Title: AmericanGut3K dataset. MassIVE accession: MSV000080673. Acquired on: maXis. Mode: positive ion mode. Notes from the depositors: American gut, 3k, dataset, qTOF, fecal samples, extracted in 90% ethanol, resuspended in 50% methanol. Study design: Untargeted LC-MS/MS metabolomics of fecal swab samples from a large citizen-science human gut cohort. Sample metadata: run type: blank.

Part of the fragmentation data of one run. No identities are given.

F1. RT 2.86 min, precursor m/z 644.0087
{"moz": [269.970,275.044,292.972,331.947,337.107,337.205,457.966,459.968,476.862,481.130,481.994,522.005,540.006,547.509,573.960,582.010,600.930,602.025,603.005,640.990,642.315,644.004], "rel": [6,6,7,5,5,5,7,5,7,5,6,5,5,5,8,5,5,11,5,14,5,100]}

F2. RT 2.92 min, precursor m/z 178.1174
{"moz": [87.046,91.054,95.014,119.046,132.962,149.012,159.006,163.073,166.020,173.045,175.046], "rel": [49,92,37,100,58,35,37,35,40,48,45]}

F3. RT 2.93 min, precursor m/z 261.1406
{"moz": [85.011,107.047,184.016,215.020,226.040,236.998,240.040,243.025,245.123,257.900], "rel": [58,67,78,100,53,67,58,64,67,81]}

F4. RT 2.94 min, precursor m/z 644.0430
{"moz": [141.091,143.089,241.990,271.884,274.936,297.131,299.893,364.990,391.969,450.784,561.999,582.038,582.895,600.983,602.016,622.044,633.093,637.997,639.974,641.002,641.502,642.013], "rel": [11,14,12,11,13,14,13,17,11,12,15,25,11,12,22,14,11,24,19,100,22,12]}

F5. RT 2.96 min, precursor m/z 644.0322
{"moz": [185.949,244.934,248.900,287.050,310.993,355.959,398.843,436.982,447.828,485.112,488.927,498.515,521.010,539.003,543.485,595.083,602.027,603.033,607.419,641.012,641.485,641.519], "rel": [23,19,25,25,19,21,25,19,20,22,25,29,27,20,23,20,54,48,27,100,20,31]}

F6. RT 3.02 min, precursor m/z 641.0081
{"moz": [171.026,241.864,243.947,248.976,254.932,257.962,292.999,294.057,304.888,329.960,508.890,517.674,519.927,530.180,548.869,567.475,580.403,589.886,602.027,622.024,631.003,641.000], "rel": [25,18,17,19,21,16,19,17,21,17,25,19,16,19,19,23,17,19,61,17,17,100]}

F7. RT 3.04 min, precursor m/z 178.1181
{"moz": [81.069,91.051,97.991,116.006,119.050,135.945,137.082], "rel": [100,61,93,93,96,86,93]}

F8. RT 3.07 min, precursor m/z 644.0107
{"moz": [216.864,219.944,274.971,304.980,309.949,359.106,420.814,453.100,465.923,479.890,494.915,534.027,553.668,561.343,574.102,602.019,622.035,639.962,640.362,641.005,641.503,644.013], "rel": [4,5,5,5,4,5,4,4,4,4,4,4,6,4,8,9,5,10,6,10,10,100]}

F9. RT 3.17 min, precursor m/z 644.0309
{"moz": [139.020,174.898,292.870,324.854,333.071,341.051,367.039,367.280,397.839,410.079,423.015,456.954,500.001,512.075,550.121,571.380,602.019,641.005,641.499,641.761,641.993,642.290], "rel": [23,28,21,20,28,20,19,19,19,21,21,26,19,18,21,20,100,38,32,20,22,21]}

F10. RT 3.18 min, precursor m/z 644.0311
{"moz": [79.021,170.993,265.946,270.926,271.930,272.177,336.982,343.012,376.786,435.982,480.881,487.076,582.665,584.013,596.892,602.029,603.035,624.842,640.914,641.001,641.302,641.494], "rel": [17,16,19,16,19,18,20,19,17,23,19,17,16,22,20,41,16,27,24,100,17,38]}

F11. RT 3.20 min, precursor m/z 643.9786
{"moz": [177.019,183.053,188.921,223.944,227.099,229.926,248.980,343.004,387.252,439.471,484.884,492.036,518.004,542.006,547.131,583.040,602.028,603.013,604.028,640.997,641.311,642.007], "rel": [19,39,20,19,28,27,22,20,20,36,26,25,21,37,34,19,22,24,22,100,39,30]}

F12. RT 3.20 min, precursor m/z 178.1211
{"moz": [91.057,97.992,119.054,120.053,141.957,172.949,178.123], "rel": [5,4,14,4,5,12,100]}

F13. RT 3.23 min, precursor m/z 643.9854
{"moz": [160.963,170.906,228.908,243.999,254.926,295.037,334.936,378.939,402.804,409.034,412.849,414.964,444.394,472.398,475.852,479.985,581.999,602.025,611.985,641.005,641.294,641.812], "rel": [24,33,25,21,25,30,20,19,21,25,25,32,31,26,23,21,20,100,33,62,49,23]}

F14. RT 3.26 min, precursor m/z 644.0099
{"moz": [167.012,188.919,211.908,346.010,383.142,413.073,421.779,440.983,443.517,452.903,557.467,561.094,568.611,595.429,601.038,602.022,603.374,612.925,640.984,641.030,641.498,644.009], "rel": [5,4,6,4,6,5,5,6,6,4,7,5,5,5,4,21,5,6,6,9,7,100]}

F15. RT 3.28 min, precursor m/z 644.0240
{"moz": [149.021,154.961,163.109,165.019,201.018,202.017,262.995,295.011,334.946,372.865,414.921,437.202,453.965,565.845,579.290,602.025,609.385,622.032,635.327,641.003,641.358,642.007], "rel": [9,11,10,9,9,15,8,11,8,10,11,10,13,12,16,45,12,10,12,100,11,12]}

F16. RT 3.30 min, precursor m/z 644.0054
{"moz": [147.064,274.898,286.934,297.115,300.890,309.981,416.949,433.957,492.969,518.960,533.484,556.196,562.015,588.711,589.008,593.575,602.021,603.005,618.010,640.999,642.007,644.013], "rel": [11,8,9,9,10,11,10,10,9,10,14,8,13,11,9,10,9,9,10,18,12,100]}

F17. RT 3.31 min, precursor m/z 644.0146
{"moz": [142.971,248.921,260.932,346.924,358.025,365.885,397.968,410.889,446.993,455.988,484.182,499.944,522.008,538.000,541.004,575.470,591.243,599.941,601.981,603.023,641.001,644.015], "rel": [5,3,4,4,5,4,4,4,4,4,5,5,3,3,4,3,7,3,3,6,21,100]}

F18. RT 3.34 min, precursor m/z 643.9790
{"moz": [164.959,247.903,300.871,318.000,348.033,375.082,400.008,453.022,472.185,483.992,530.944,537.996,580.914,600.556,601.989,614.892,624.969,637.966,638.968,639.975,641.003,642.021], "rel": [34,31,42,25,40,21,27,36,22,28,22,21,21,22,34,22,36,22,26,22,100,26]}

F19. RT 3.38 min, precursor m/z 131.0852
{"moz": [85.083,86.098,104.006,108.913,113.962,131.086], "rel": [10,18,7,7,16,100]}

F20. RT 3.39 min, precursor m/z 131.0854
{"moz": [86.095,105.032,111.004,117.018,125.006,129.112,131.085], "rel": [27,8,6,5,7,11,100]}

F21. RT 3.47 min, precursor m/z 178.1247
{"moz": [91.058,119.049,131.003,142.950,149.011,155.047,172.948,178.121], "rel": [6,13,4,5,3,5,7,100]}

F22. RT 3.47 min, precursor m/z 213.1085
{"moz": [102.976,121.032,182.092,200.103,213.112], "rel": [6,11,11,8,100]}

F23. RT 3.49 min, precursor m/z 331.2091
{"moz": [75.045,89.043,137.012,176.986,190.964,204.036,222.916,228.982,229.083,246.899,273.879,276.939,278.043,284.137,285.101,308.021,309.216,310.970,316.663,329.115,329.188,331.210], "rel": [7,4,4,4,4,4,4,5,5,4,10,4,6,5,4,6,4,5,7,4,6,100]}

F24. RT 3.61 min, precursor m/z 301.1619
{"moz": [137.138,141.976,152.925,176.940,184.955,194.941,202.966,216.977,225.042,235.973,241.043,255.151,257.153,269.120,277.010,278.971,285.192], "rel": [95,40,80,47,70,53,70,62,70,53,65,42,100,65,42,47,95]}

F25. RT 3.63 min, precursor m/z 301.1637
{"moz": [89.063,107.083,123.117,178.940,189.009,194.941,204.938,212.956,215.038,216.055,232.962,235.958,248.180,256.883,270.947,272.046,277.103,283.178,297.047,299.155,299.255,301.163], "rel": [7,6,6,6,7,14,7,8,7,8,13,6,18,7,8,8,12,22,7,8,8,100]}

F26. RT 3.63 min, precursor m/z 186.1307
{"moz": [75.026,79.023,84.959,85.009,95.085,103.057,116.971,127.090,128.936,136.953,143.997,145.079,145.106,145.929,159.010,163.115,167.114,181.127,181.952,186.132], "rel": [8,6,11,9,8,9,7,7,5,8,8,5,33,7,5,100,7,17,5,9]}

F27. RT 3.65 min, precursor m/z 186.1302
{"moz": [79.022,93.028,115.984,117.977,128.951,136.947,142.967,143.998,145.103,146.110,163.073,163.115,164.089,164.117,171.092,174.108,177.012,181.094,181.126,181.949,182.115], "rel": [7,6,10,10,5,6,7,9,14,6,4,100,5,6,9,8,5,5,30,5,5]}

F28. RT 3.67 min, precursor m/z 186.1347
{"moz": [75.027,96.091,107.053,119.970,127.093,131.119,135.076,138.951,139.985,145.105,161.101,162.010,163.116,164.128,171.904,177.011,181.087,181.126,181.955,186.131], "rel": [5,6,6,5,15,5,7,4,5,32,11,12,100,11,5,9,4,29,6,12]}

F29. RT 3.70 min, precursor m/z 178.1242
{"moz": [91.053,101.002,119.049,120.061,137.019,141.012,149.011,150.114,159.005,178.123], "rel": [5,3,11,4,4,3,4,4,3,100]}

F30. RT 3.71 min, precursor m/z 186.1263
{"moz": [75.027,101.951,102.981,107.050,114.973,117.074,123.073,127.089,145.104,163.117,164.002,164.117,181.101,181.120,182.131], "rel": [14,6,6,14,10,8,6,18,25,100,6,12,8,16,7]}

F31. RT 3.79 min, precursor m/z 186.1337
{"moz": [75.024,90.043,93.039,109.089,116.000,121.065,127.089,143.039,145.107,159.965,162.104,162.993,163.116,163.942,164.115,168.051,175.059,176.016,177.027,181.131,182.127], "rel": [11,6,12,6,7,13,13,11,18,8,4,7,100,5,28,6,7,5,5,14,6]}

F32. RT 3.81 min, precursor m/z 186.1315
{"moz": [78.005,79.020,84.045,93.071,102.950,107.054,116.054,123.946,127.096,128.942,133.103,135.943,145.106,155.982,161.100,161.993,163.115,163.936,177.018,181.132,181.954,186.130], "rel": [8,11,10,8,6,6,7,10,38,7,6,9,32,8,7,11,100,8,10,21,8,23]}

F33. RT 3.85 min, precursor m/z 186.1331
{"moz": [75.025,95.086,99.061,103.058,116.003,116.955,117.981,121.066,127.091,128.053,136.955,145.106,145.927,162.006,162.815,163.114,165.111,176.985,178.096,181.129,181.952,186.132], "rel": [16,5,7,8,9,5,6,5,28,10,8,43,9,6,7,100,8,6,10,36,5,35]}

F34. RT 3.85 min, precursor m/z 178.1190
{"moz": [91.054,118.082,119.049,120.054,130.979,136.086,140.999,155.972,159.002,178.122], "rel": [14,10,5,8,8,7,5,7,14,100]}

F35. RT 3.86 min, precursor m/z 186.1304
{"moz": [79.022,83.084,84.959,95.016,99.062,125.973,127.092,140.943,145.104,161.101,161.955,163.000,163.114,163.941,166.071,181.128], "rel": [9,10,14,9,8,9,18,11,51,7,7,8,100,8,8,26]}

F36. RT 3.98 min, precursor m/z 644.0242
{"moz": [195.107,245.951,324.010,327.069,405.226,418.506,430.842,432.439,438.177,448.793,455.985,458.071,460.205,526.726,547.002,577.921,583.085,620.507,634.841,641.010,641.483,644.017], "rel": [8,7,8,6,10,11,9,8,7,8,6,6,6,7,7,6,10,10,6,13,6,100]}

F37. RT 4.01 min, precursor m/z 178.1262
{"moz": [80.065,119.049,136.938,153.030], "rel": [40,100,33,46]}

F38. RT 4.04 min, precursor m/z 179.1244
{"moz": [91.052,119.049,141.990,155.973,177.014], "rel": [38,100,49,30,28]}

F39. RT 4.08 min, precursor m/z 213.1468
{"moz": [84.960,98.061,117.069,121.104,130.994,143.996,155.071,170.997,184.957,185.078,201.105,207.142,213.146], "rel": [5,7,5,7,4,13,5,8,5,6,9,6,100]}

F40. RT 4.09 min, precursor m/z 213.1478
{"moz": [84.960,113.063,114.986,116.000,131.092,137.096,143.989,153.068,170.118,178.977,190.987,191.242,195.118,196.984,200.107,213.146], "rel": [9,9,7,9,7,9,8,11,10,8,8,16,10,7,13,100]}

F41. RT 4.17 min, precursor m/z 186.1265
{"moz": [75.025,77.004,77.989,79.012,97.049,113.043,114.971,121.069,127.096,128.091,131.021,135.084,145.105,145.930,146.001,146.102,163.115,181.103,181.126,182.124,186.130], "rel": [7,5,3,2,5,2,2,7,31,4,3,2,21,3,2,3,100,3,31,3,25]}

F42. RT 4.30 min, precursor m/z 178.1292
{"moz": [113.021,118.072,119.048,155.969], "rel": [26,28,100,28]}

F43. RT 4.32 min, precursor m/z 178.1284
{"moz": [91.054,105.061,115.004,119.045,135.930,155.974,164.989], "rel": [55,42,47,100,44,60,69]}

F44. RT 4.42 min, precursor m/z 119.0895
{"moz": [78.985,96.518,108.507,119.090], "rel": [38,42,73,100]}

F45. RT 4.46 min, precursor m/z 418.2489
{"moz": [119.903,189.998,190.211,191.922,242.133,251.829,257.143,275.086,296.150,303.937,311.886,312.301,329.138,347.831,362.139,371.875,372.001,375.224,413.869,416.448,418.253], "rel": [23,25,22,37,40,19,24,55,51,24,33,30,30,27,25,25,36,19,31,43,100]}

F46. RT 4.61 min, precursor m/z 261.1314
{"moz": [194.997,207.091,217.102,238.915,261.131], "rel": [6,8,9,5,100]}

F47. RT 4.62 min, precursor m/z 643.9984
{"moz": [149.001,152.888,159.006,181.094,187.005,194.985,242.985,299.029,325.906,500.265,514.042,528.983,556.045,580.788,618.243,618.980,622.074,640.828,641.010,641.171,641.502,642.093], "rel": [50,46,61,56,59,63,63,41,41,43,63,52,61,50,48,48,44,44,100,70,50,59]}

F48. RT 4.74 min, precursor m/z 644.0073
{"moz": [140.067,159.007,178.894,184.007,191.982,209.007,209.140,247.930,266.932,322.983,364.015,410.899,438.983,489.097,495.037,501.040,628.959,630.130,641.004,641.505,642.321,644.012], "rel": [7,7,8,10,9,8,9,10,9,6,9,8,8,7,7,9,9,7,15,10,12,100]}

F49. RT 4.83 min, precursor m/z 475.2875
{"moz": [86.095,153.106,177.155,191.181,205.003,208.081,222.227,243.036,299.090,398.989,405.788,408.111,410.834,429.282,432.080,439.271,452.876,461.061,475.288], "rel": [7,6,10,6,7,5,10,5,11,6,6,6,8,14,8,7,7,9,100]}

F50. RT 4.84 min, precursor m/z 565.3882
{"moz": [265.918,338.796,384.857,522.089,563.313,563.375,565.391], "rel": [2,2,3,2,5,100,11]}

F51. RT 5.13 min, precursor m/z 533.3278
{"moz": [87.100,120.028,177.014,242.899,251.960,273.148,381.179,386.246,486.985,507.704,515.041,524.298,533.328], "rel": [10,8,8,8,8,6,6,6,6,6,6,10,100]}

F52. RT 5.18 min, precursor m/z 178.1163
{"moz": [97.988,119.049,131.000,136.934,140.994,155.977,167.026], "rel": [42,100,31,77,40,43,38]}

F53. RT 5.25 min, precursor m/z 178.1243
{"moz": [74.930,84.957,117.069,119.054,133.080,159.006,178.123], "rel": [6,6,9,32,7,5,100]}

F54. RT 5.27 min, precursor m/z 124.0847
{"moz": [123.043,124.013,124.037,124.087], "rel": [7,5,26,100]}

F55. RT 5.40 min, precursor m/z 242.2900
{"moz": [85.097,167.111,174.934,202.177], "rel": [51,100,81,60]}

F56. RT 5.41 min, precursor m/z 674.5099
{"moz": [120.079,175.132,217.938,233.181,253.082,306.809,311.138,322.043,349.258,352.049,352.892,374.856,405.037,477.366,488.334,527.913,542.408,544.006,558.678,657.457,671.476,674.506], "rel": [20,23,19,36,15,18,23,18,15,13,13,22,13,20,20,15,20,13,22,15,15,100]}

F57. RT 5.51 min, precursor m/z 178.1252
{"moz": [119.053,145.932,154.942,178.122], "rel": [13,4,5,100]}

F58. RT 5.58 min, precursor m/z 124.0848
{"moz": [83.059,106.077,107.060,124.089], "rel": [7,8,5,100]}

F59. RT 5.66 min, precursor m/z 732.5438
{"moz": [117.091,118.100,157.117,175.128,243.067,282.910,345.877,349.266,377.131,400.809,407.308,453.233,462.099,576.971,660.940,667.947,679.459,684.430,711.041,715.508,732.552], "rel": [28,26,18,19,16,21,22,30,18,23,26,32,31,22,27,23,19,18,43,53,100]}

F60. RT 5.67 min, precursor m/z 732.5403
{"moz": [117.090,131.044,133.950,175.130,214.903,233.176,269.162,291.217,309.206,340.830,349.264,361.913,437.198,473.155,506.238,600.082,618.952,625.456,644.007,677.083,699.266,716.512], "rel": [77,30,39,100,30,44,30,39,41,33,42,44,64,33,45,30,37,37,31,34,30,30]}

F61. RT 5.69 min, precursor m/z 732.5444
{"moz": [86.098,117.093,131.109,175.135,184.076,184.122,206.993,263.202,265.261,271.145,274.063,302.012,307.070,349.248,426.997,471.142,479.121,638.572,646.979,674.974,708.924,732.541], "rel": [26,18,21,41,18,31,18,26,16,26,21,18,16,22,17,18,16,16,16,16,16,100]}

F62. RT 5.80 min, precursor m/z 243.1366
{"moz": [120.079,140.985,179.153,201.196,238.938,243.136], "rel": [13,15,10,12,10,100]}

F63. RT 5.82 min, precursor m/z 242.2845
{"moz": [135.081,144.083,200.123,207.159,242.287], "rel": [3,4,4,5,100]}
